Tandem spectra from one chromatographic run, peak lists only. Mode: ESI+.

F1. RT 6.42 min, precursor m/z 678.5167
661.4520 100
662.4560 69
133.0851 43
247.2052 31
221.1376 26
291.2271 21
335.2574 21
365.1384 19
177.1116 15
337.1036 13

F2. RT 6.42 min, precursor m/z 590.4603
573.4011 100
574.4036 43
291.2309 27
133.0863 23
335.2610 19
447.2626 18
247.2042 17
448.2651 13
177.1135 12
575.4078 11

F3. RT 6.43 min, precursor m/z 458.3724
315.1799 100
441.3203 51
133.0871 19
316.1840 16
442.3202 16
209.1185 15
121.0639 11
397.2977 10
165.0912 8
227.1265 8

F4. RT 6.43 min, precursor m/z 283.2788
247.2390 100
135.1170 77
173.1548 75
181.1564 70
121.1030 66
123.1154 55
271.1226 55
265.2569 51
163.1532 49
171.1488 49

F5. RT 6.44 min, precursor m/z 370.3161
227.1275 100
165.0912 16
228.1301 14
133.0864 9
121.0644 7
324.3273 7
127.1480 4
209.1172 4
343.3326 3
116.0717 3

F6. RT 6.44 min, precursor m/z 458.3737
315.1808 100
441.3215 65
442.3255 26
316.1843 24
133.0857 14
271.1507 12
177.1100 12
121.0645 9
165.0916 8
209.1182 7

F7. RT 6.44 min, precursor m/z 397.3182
271.1544 100
165.0903 26
121.0648 20
272.1561 14
291.2335 14
133.0861 13
209.1159 13
227.1265 10
354.3330 7
109.1005 6

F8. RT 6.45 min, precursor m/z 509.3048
507.3291 100
429.3192 52
506.3129 11
430.3235 7
407.3393 5
265.1649 4
327.1998 4
495.3813 3
215.1364 3
392.7532 3

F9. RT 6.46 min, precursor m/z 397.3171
271.1542 100
165.0903 38
133.0875 22
272.1552 22
121.0647 18
247.2043 10
209.1156 8
166.0948 7
227.1262 7
291.2289 7

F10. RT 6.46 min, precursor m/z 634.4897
617.4246 100
291.2289 35
618.4290 32
221.1345 30
119.0867 26
247.2106 25
133.0841 21
331.2263 20
175.1005 18
183.1001 17

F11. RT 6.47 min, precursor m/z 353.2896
227.1270 100
121.0658 50
165.0929 47
139.0742 19
228.1293 19
166.0970 17
183.1026 17
291.2354 15
229.1326 14
122.0704 12

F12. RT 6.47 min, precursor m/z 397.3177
271.1536 100
165.0917 28
272.1570 25
209.1176 19
121.0648 11
133.0856 10
183.1007 9
291.2326 9
270.1328 9
177.1127 8

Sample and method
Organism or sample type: Homo sapiens
MS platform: maXis
Study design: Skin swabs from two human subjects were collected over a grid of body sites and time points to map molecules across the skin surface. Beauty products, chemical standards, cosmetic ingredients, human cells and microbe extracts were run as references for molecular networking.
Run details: material: skin swab
Project: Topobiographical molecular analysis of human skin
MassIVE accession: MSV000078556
